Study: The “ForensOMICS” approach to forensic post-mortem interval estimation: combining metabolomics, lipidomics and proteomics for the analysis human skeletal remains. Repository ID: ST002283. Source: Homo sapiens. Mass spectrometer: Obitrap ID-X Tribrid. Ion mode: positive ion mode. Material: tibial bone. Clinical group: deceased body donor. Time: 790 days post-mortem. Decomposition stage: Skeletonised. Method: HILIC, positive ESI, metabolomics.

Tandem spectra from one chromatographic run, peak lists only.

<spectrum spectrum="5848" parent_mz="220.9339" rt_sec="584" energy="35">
<MZ>90.9762 154.1021 162.1270 181.1933 202.1813 212.0541 218.7572</MZ>
<y>999 271 310 220 245 260 270</y>
</spectrum>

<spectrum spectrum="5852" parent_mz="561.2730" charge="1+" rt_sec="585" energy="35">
<MZ>76.9230 81.0135 83.9629 84.8784 138.9246 209.1033 214.7796 348.1629 433.2080 539.5033 561.2735</MZ>
<y>31 28 28 27 29 35 33 59 95 35 999</y>
</spectrum>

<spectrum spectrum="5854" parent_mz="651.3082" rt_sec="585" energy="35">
<MZ>133.0858 146.9450 254.1124 274.9336 296.0827 489.2855 608.7137 630.6733</MZ>
<y>999 680 676 636 639 703 694 696</y>
</spectrum>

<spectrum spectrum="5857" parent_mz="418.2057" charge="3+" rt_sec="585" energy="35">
<MZ>173.4519 173.4608 196.9812 213.3747 264.1313 279.1230 281.9038 317.4017 319.1366 388.4086 418.2050 539.5986 595.4786 911.1232</MZ>
<y>32 196 35 36 33 32 69 33 86 31 999 35 32 34</y>
</spectrum>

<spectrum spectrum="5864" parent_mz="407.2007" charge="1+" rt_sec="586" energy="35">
<MZ>74.0639 78.9647 105.9263 215.9458 265.1257 296.3383 407.2008</MZ>
<y>40 44 41 42 51 45 999</y>
</spectrum>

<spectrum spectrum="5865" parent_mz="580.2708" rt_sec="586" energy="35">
<MZ>89.0591 90.9762 104.0346 147.0130 149.8335 234.2168 255.2055 296.1224 382.2089 409.1718 466.1920 498.7932 562.2599</MZ>
<y>687 461 466 428 401 496 387 785 569 577 999 437 726</y>
</spectrum>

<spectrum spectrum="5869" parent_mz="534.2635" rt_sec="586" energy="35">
<MZ>89.0593 168.0109 214.7529 215.0163 534.2629</MZ>
<y>80 61 50 49 999</y>
</spectrum>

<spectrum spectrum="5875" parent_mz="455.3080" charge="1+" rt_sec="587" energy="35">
<MZ>70.0647 276.8604 455.3077</MZ>
<y>260 107 999</y>
</spectrum>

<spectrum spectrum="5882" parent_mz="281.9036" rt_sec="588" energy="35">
<MZ>65.9875 70.1018 90.9761 106.0108 124.9997 154.8449 160.0557 187.0807</MZ>
<y>332 301 999 309 302 324 327 345</y>
</spectrum>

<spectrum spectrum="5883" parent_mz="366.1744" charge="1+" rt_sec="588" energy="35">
<MZ>67.0877 101.9035 225.0042 246.8733 254.7995 265.1260 277.1272 284.8455 322.1468 348.7020 361.8709 366.1746</MZ>
<y>82 83 82 83 106 240 84 91 107 86 84 999</y>
</spectrum>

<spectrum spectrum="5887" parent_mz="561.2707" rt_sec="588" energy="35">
<MZ>103.9013 139.1675 297.2836 310.7246 316.3673 339.7588 347.2041 425.2718 449.4535 561.2742</MZ>
<y>50 50 53 60 57 54 49 63 51 999</y>
</spectrum>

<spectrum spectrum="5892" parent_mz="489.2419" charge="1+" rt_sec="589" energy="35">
<MZ>78.3606 100.4988 102.3999 113.0162 116.1841 173.4580 207.3834 437.5479 459.7973 489.2436</MZ>
<y>116 144 110 121 124 610 136 123 131 999</y>
</spectrum>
